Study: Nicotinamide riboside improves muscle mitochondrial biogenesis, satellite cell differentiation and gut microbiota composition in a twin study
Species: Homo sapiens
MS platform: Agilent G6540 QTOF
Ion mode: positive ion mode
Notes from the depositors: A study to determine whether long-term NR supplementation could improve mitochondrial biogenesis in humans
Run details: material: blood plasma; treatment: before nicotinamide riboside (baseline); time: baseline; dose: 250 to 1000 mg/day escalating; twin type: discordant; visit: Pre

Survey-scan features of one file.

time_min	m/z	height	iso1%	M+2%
0.10	370.905	8.8e2	-	-
0.12	159.157	8.9e2	-	-
0.15	340.351	9.2e2	-	-
0.27	322.287	1.1e3	-	-
0.28	386.873	1.0e3	-	-
0.29	378.322	8.8e2	-	-
0.31	125.090	9.3e2	-	-
0.33	557.447	9.1e2	-	-
0.41	1194.823	3.0e5	80	32
0.41	1221.831	7.4e3	102	-
0.41	1215.751	6.2e3	73	-
0.41	1192.804	3.6e3	96	-
0.41	1149.321	2.2e3	-	-
0.41	1370.379	1.3e3	-	-
0.42	663.456	1.3e6	44	10
0.42	532.441	8.4e5	33	9
0.42	515.415	8.0e5	33	9
0.42	604.386	1.7e5	35	8
0.42	647.460	5.0e4	44	12
0.42	604.461	3.8e4	36	10
0.42	750.408	3.2e4	49	58
0.42	707.493	2.7e4	-	-
0.42	708.505	2.1e4	43	-
0.42	615.339	2.1e4	35	-
0.42	607.392	1.7e4	-	-
0.42	702.214	1.6e4	68	51
0.42	329.215	1.5e4	20	-
0.42	553.370	1.3e4	40	18
0.42	776.234	1.3e4	69	60
0.42	621.312	1.1e4	-	-
0.42	1223.795	1.0e4	79	-
0.42	560.469	1.0e4	40	-
0.42	537.396	9.2e3	-	-
0.42	850.252	9.0e3	76	78
0.42	792.629	9.0e3	64	-
0.42	934.641	8.2e3	62	-
0.42	559.451	7.8e3	-	-
0.42	605.310	7.8e3	-	-
0.42	631.396	7.2e3	-	-
0.42	924.270	5.7e3	93	88
0.42	610.185	5.4e3	-	-
0.42	499.436	5.3e3	-	-
0.42	546.454	4.9e3	38	-
0.42	998.290	4.1e3	96	104
0.42	607.309	4.1e3	-	-
0.42	1072.308	3.6e3	92	104
0.42	326.342	3.3e3	-	-
0.42	694.498	3.1e3	61	-
0.42	495.269	2.8e3	-	-
0.42	709.382	2.7e3	55	58
0.42	577.334	1.8e3	-	-
0.42	613.340	1.7e3	-	-
0.42	177.127	1.5e3	-	-
0.43	431.180	3.0e4	32	-
0.43	371.102	2.8e4	34	21
0.43	531.409	2.4e4	-	-
0.43	628.196	1.5e4	59	50
0.43	654.333	1.3e4	29	-
0.43	637.306	1.2e4	-	-
0.43	554.177	1.1e4	54	42
0.43	445.121	8.2e3	36	39
0.43	223.064	6.9e3	-	-
0.43	473.319	6.6e3	-	-
0.43	474.317	6.5e3	-	-
0.43	439.204	6.1e3	-	-
0.43	297.083	5.7e3	-	-
0.43	638.318	4.2e3	-	-
0.43	475.302	4.2e3	-	-
0.43	355.071	3.7e3	-	-
0.43	419.318	3.4e3	-	-
0.43	281.052	3.4e3	-	-
0.43	801.554	3.4e3	-	-
0.43	429.090	2.7e3	-	-
0.43	463.131	2.4e3	-	-
0.43	579.107	1.7e3	-	-
0.44	316.122	1.9e4	-	-
0.44	399.251	1.8e4	21	-
0.44	742.402	7.5e3	-	-
0.44	279.160	5.5e3	-	-
0.44	728.384	4.4e3	-	-
0.44	446.240	3.5e3	-	-
0.44	530.312	3.4e3	-	-
0.44	505.088	2.1e3	-	-
0.44	630.331	2.1e3	-	-
0.44	356.073	1.7e3	-	-
0.44	660.373	1.2e3	-	-
0.44	322.287	1.0e3	-	-
0.45	568.298	2.0e6	27	6
0.45	320.172	1.5e5	15	3
0.45	640.319	1.3e5	29	7
0.45	392.193	7.9e4	16	4
0.45	177.056	5.4e4	12	-
0.45	223.098	5.3e4	-	-
0.45	816.424	4.8e4	36	13
0.45	334.180	2.9e4	20	30
0.45	149.024	1.9e4	-	-
0.45	623.312	1.3e4	49	15
0.45	436.220	1.2e4	26	-
0.45	386.219	8.7e3	-	-
0.45	464.214	8.0e3	-	-
0.45	524.273	7.7e3	25	-
0.45	714.371	7.4e3	45	-
0.45	450.235	6.5e3	-	-
0.45	408.369	6.5e3	27	-
0.45	99.045	5.8e3	-	-
0.45	694.330	5.1e3	-	-
0.45	342.192	4.5e3	-	-
0.45	712.340	4.2e3	-	-
0.45	318.193	3.5e3	-	-
0.45	888.446	3.5e3	-	-
0.45	896.298	2.9e3	-	-
0.45	474.270	2.3e3	-	-
0.45	453.399	2.0e3	-	-
0.45	596.319	1.9e3	-	-
0.45	582.313	1.6e3	-	-
0.45	113.060	1.4e3	-	-
0.45	348.206	1.4e3	-	-
0.45	391.343	1.4e3	-	-
0.45	730.383	1.4e3	-	-
0.45	319.285	1.3e3	-	-
0.45	632.337	1.1e3	-	-
0.45	282.280	1.1e3	-	-
0.45	378.325	1.0e3	-	-
0.46	239.129	1.9e4	-	-
0.46	424.364	1.5e4	27	-
0.46	198.186	1.4e4	-	-
0.46	380.338	1.1e4	25	-
0.46	163.076	1.0e4	-	-
0.46	249.207	9.4e3	-	-
0.46	617.357	7.3e3	45	38
0.46	551.271	6.3e3	27	-
0.46	338.219	5.3e3	-	-
0.46	567.365	4.4e3	-	-
0.46	496.276	4.1e3	-	-
0.46	589.227	4.0e3	-	-
0.46	538.288	3.9e3	-	-
0.46	303.146	3.8e3	-	-
0.46	417.232	3.6e3	-	-
0.46	584.294	3.1e3	-	-
0.46	347.173	3.0e3	-	-
0.46	363.311	2.9e3	-	-
0.46	336.316	2.8e3	-	-
0.46	557.302	1.5e3	-	-
0.46	206.191	1.4e3	-	-
0.46	115.076	1.1e3	-	-
0.47	468.390	9.9e3	25	-
0.47	324.203	7.9e3	18	-
0.47	512.416	6.0e3	22	-
0.47	698.360	5.7e3	39	-
0.47	233.175	5.5e3	-	-
0.47	472.291	3.5e3	-	-
0.47	178.160	1.5e3	-	-
0.47	628.499	1.5e3	-	-
0.47	557.444	9.7e2	-	-
0.48	387.195	4.3e4	24	-
0.48	430.245	3.4e4	-	-
0.48	431.241	1.3e4	-	-
0.48	131.107	5.0e3	-	-
0.48	200.166	3.8e3	-	-
0.48	512.271	3.6e3	36	-
0.48	59.049	1.4e3	-	-
0.48	702.537	1.4e3	-	-
0.48	644.494	1.3e3	-	-
0.48	351.330	1.2e3	-	-
0.48	506.262	1.0e3	-	-
0.48	164.143	9.1e2	-	-
0.50	207.160	4.3e4	-	-
0.50	224.187	1.0e4	-	-
0.50	338.182	8.3e3	-	-
0.50	586.308	5.5e3	33	-
0.50	73.065	3.3e3	-	-
0.50	406.209	1.5e3	-	-
0.50	810.409	9.5e2	-	-
0.50	796.393	9.4e2	-	-
0.51	514.286	3.3e4	28	-
0.51	182.058	1.6e4	-	-
0.51	165.032	8.7e3	-	-
0.51	713.422	5.7e3	-	-
0.51	368.425	4.8e3	-	-
0.51	470.260	3.3e3	-	-
0.51	251.187	2.6e3	-	-
0.51	227.169	1.7e3	-	-
0.51	357.215	1.6e3	-	-
0.51	882.434	1.4e3	-	-
0.51	566.282	1.1e3	-	-
0.51	762.409	8.1e2	-	-
0.52	266.161	3.0e4	15	-
0.52	249.134	2.2e4	-	-
0.52	287.150	4.8e3	-	-
0.52	284.332	2.4e3	-	-
0.52	940.473	1.5e3	41	-
0.52	754.388	1.3e3	-	-
0.52	710.363	1.3e3	-	-
0.52	172.133	1.0e3	-	-
0.52	1012.498	9.2e2	-	-
0.52	926.459	9.2e2	63	-
0.52	199.128	8.3e2	-	-
0.53	468.441	5.3e3	-	-
0.53	530.282	1.5e3	35	-
0.53	884.452	1.3e3	-	-
0.53	452.215	1.1e3	-	-
0.53	318.886	9.3e2	-	-
0.53	494.261	8.7e2	-	-
0.53	218.077	8.5e2	-	-
0.53	270.316	8.0e2	-	-
0.54	240.145	7.2e3	13	-
0.54	440.410	6.1e3	-	-
0.54	396.223	4.6e3	-	-
0.54	223.117	4.5e3	-	-
0.54	256.265	3.3e3	-	-
0.54	242.176	2.3e3	-	-
0.54	254.161	1.7e3	-	-
0.54	425.776	1.6e3	45	-
0.54	884.444	1.2e3	-	-
0.54	352.161	1.1e3	-	-
0.54	1028.522	1.0e3	-	-
0.54	898.461	9.9e2	74	-
0.54	1142.560	8.5e2	-	-
0.55	193.144	3.6e3	-	-
0.55	850.544	2.3e3	49	-
0.55	342.265	2.1e3	-	-
0.55	1014.509	9.2e2	58	-
0.56	198.053	2.2e4	-	-
0.56	181.026	1.5e4	-	-
0.56	225.064	6.0e3	-	-
0.56	370.208	5.7e3	-	-
0.56	462.358	3.3e3	-	-
0.56	970.484	1.0e3	-	-
0.57	162.128	1.2e3	-	-
0.57	333.301	9.9e2	-	-
0.58	723.589	1.6e3	-	-
0.58	500.270	1.4e3	-	-
0.58	751.620	1.4e3	-	-
0.58	298.200	1.1e3	-	-
0.58	346.140	8.9e2	-	-
0.58	356.191	8.2e2	-	-
0.59	114.092	5.0e5	6	-
0.59	227.176	2.9e4	-	-
0.59	220.147	1.3e4	-	-
0.59	222.145	3.4e3	-	-
0.59	255.043	2.1e3	-	-
0.59	776.537	2.0e3	49	-
0.59	223.153	1.2e3	-	-
0.59	451.427	1.1e3	-	-
0.59	391.283	8.6e2	-	-
0.60	302.137	4.0e3	27	-
0.60	416.229	3.2e3	-	-
0.60	430.389	1.6e3	-	-
0.61	503.325	8.8e3	28	33
0.61	105.954	4.1e3	-	-
0.61	402.357	2.3e3	-	-
0.61	316.321	9.7e2	-	-
0.61	203.064	8.8e2	-	-
0.61	201.102	8.3e2	-	-
0.62	252.168	2.1e3	-	-
0.62	282.131	1.8e3	-	-
0.62	90.935	1.5e3	-	-
0.63	284.171	8.8e3	-	-
0.63	267.144	7.4e3	-	-
0.63	358.259	5.8e3	-	-
0.63	87.925	9.2e2	-	-
0.64	144.175	2.4e3	-	-
0.65	393.757	1.5e3	51	-
0.65	314.232	9.5e2	-	-
0.65	786.503	9.3e2	-	-
0.66	228.233	1.0e4	-	-
0.66	395.357	1.5e3	-	-
0.66	226.216	1.1e3	-	-
0.66	315.112	8.2e2	-	-
0.67	194.118	2.9e3	-	-
0.68	130.159	1.3e4	12	-
0.68	170.154	2.0e3	-	-
0.68	280.248	1.8e3	-	-
0.68	324.275	1.4e3	33	-
0.68	227.170	1.3e3	-	-
0.68	300.291	1.1e3	-	-
0.68	263.223	1.0e3	-	-
0.69	214.181	8.2e2	-	-
0.70	396.903	8.4e2	-	-
0.71	256.176	1.3e3	-	-
0.71	272.257	9.7e2	-	-
0.71	356.191	8.6e2	-	-
0.72	316.213	8.7e4	19	2
0.72	344.229	2.5e3	-	-
0.72	239.149	2.2e3	-	-
0.72	243.289	1.1e3	-	-
0.72	541.450	8.2e2	-	-
0.72	107.070	8.1e2	-	-
0.73	195.123	1.7e5	9	1
0.73	212.150	2.7e4	11	-
0.73	388.255	2.3e3	-	-
0.73	133.086	2.3e3	-	-
0.73	432.281	2.1e3	-	-
0.73	145.985	1.9e3	-	-
0.73	89.060	1.7e3	-	-
0.73	177.113	1.6e3	-	-
0.74	300.202	7.0e3	36	-
0.74	476.307	1.8e3	-	-
0.74	520.333	1.5e3	29	-
0.74	199.131	1.4e3	-	-
0.75	151.097	1.2e4	-	-
0.75	272.187	1.0e4	-	-
0.75	599.391	9.7e3	37	7
0.75	168.124	5.5e3	-	-
0.76	608.385	1.5e3	-	-
0.76	131.930	1.0e3	-	-
0.76	137.071	1.0e3	-	-
0.76	652.411	9.9e2	-	-
0.76	147.984	9.3e2	-	-
0.77	184.170	7.3e3	-	-
0.77	172.135	1.3e3	-	-
0.77	128.107	1.2e3	-	-
0.77	143.118	1.1e3	-	-
0.77	175.097	1.0e3	-	-
0.78	139.051	3.9e3	-	-
0.78	441.788	2.9e3	58	-
0.79	555.364	1.7e3	-	-
0.79	423.275	9.4e2	-	-
0.80	141.113	1.1e3	-	-
0.80	226.180	9.1e2	-	-
0.84	226.160	1.7e3	-	-
0.85	140.144	1.2e4	-	-
0.86	174.149	3.6e4	10	-
0.86	316.321	1.1e3	-	-
0.86	599.382	1.0e3	-	-
0.86	199.129	1.0e3	-	-
0.86	266.223	9.6e2	-	-
0.86	404.816	8.5e2	-	-
0.87	190.144	3.5e3	-	-
0.87	172.134	1.7e3	-	-
0.87	304.892	1.0e3	-	-
0.87	202.181	8.6e2	-	-
0.90	184.169	2.4e4	-	-
0.90	346.223	6.1e3	-	-
0.90	195.148	9.2e2	-	-
0.92	156.138	1.4e3	-	-
0.93	129.102	1.1e3	-	-
0.93	242.222	8.7e2	-	-
0.94	157.132	8.1e2	-	-
0.95	190.144	2.9e3	-	-
0.95	172.132	1.4e3	-	-
0.99	199.975	1.4e3	-	-
1.01	144.139	9.4e2	-	-
1.02	201.102	1.0e3	-	-
1.02	381.341	8.3e2	-	-
1.09	243.288	9.3e2	-	-
1.11	226.179	1.0e3	-	-
1.12	142.122	1.1e3	-	-
1.15	139.051	1.5e3	-	-
1.17	236.939	8.5e2	-	-
1.18	192.160	5.4e3	-	-
1.20	74.095	9.4e2	-	-
1.22	147.983	8.2e2	-	-
1.28	118.123	9.3e2	-	-
1.29	236.941	8.1e2	-	-
1.37	212.142	1.1e3	-	-
1.38	302.197	4.3e3	-	-
1.39	158.154	5.7e3	15	-
1.39	351.245	1.2e3	37	-
1.40	526.363	1.4e3	37	-
1.43	227.175	1.7e3	-	-
1.47	384.773	5.4e3	45	-
1.51	202.180	4.0e4	11	-
1.58	227.174	1.3e3	-	-
1.59	212.144	1.7e3	-	-
1.59	336.311	9.3e2	-	-
1.66	64.016	9.6e2	-	-
1.66	193.143	8.0e2	-	-
1.72	302.198	1.4e3	-	-
1.74	243.185	9.7e3	21	-
1.74	485.358	3.1e3	29	-
1.74	302.196	1.3e3	-	-
1.74	199.128	9.3e2	-	-
1.75	363.311	8.2e2	-	-
1.79	336.318	9.0e2	-	-
1.82	227.172	1.1e3	-	-
1.84	134.117	9.3e2	-	-
1.84	199.132	8.1e2	-	-
1.93	243.184	3.5e3	25	-
1.93	227.174	1.7e3	-	-
1.93	485.358	1.6e3	34	-
2.01	212.145	1.2e3	-	-
2.02	527.434	1.3e3	-	-
2.05	227.156	9.0e2	-	-
2.06	382.379	8.2e2	-	-
2.07	312.326	1.1e3	-	-
2.12	425.367	9.5e2	-	-
2.13	227.174	1.8e3	-	-
2.13	378.325	8.8e2	-	-
2.14	168.123	1.1e3	-	-
2.16	336.314	1.0e3	-	-
2.18	114.056	1.0e3	-	-
2.19	428.337	9.6e2	46	-
2.22	236.939	9.8e2	-	-
2.22	193.143	9.5e2	-	-
2.31	285.299	8.8e2	-	-
2.33	391.285	8.0e2	-	-
2.34	453.397	9.5e2	-	-
2.36	143.117	1.1e3	-	-
2.38	125.986	9.2e2	-	-
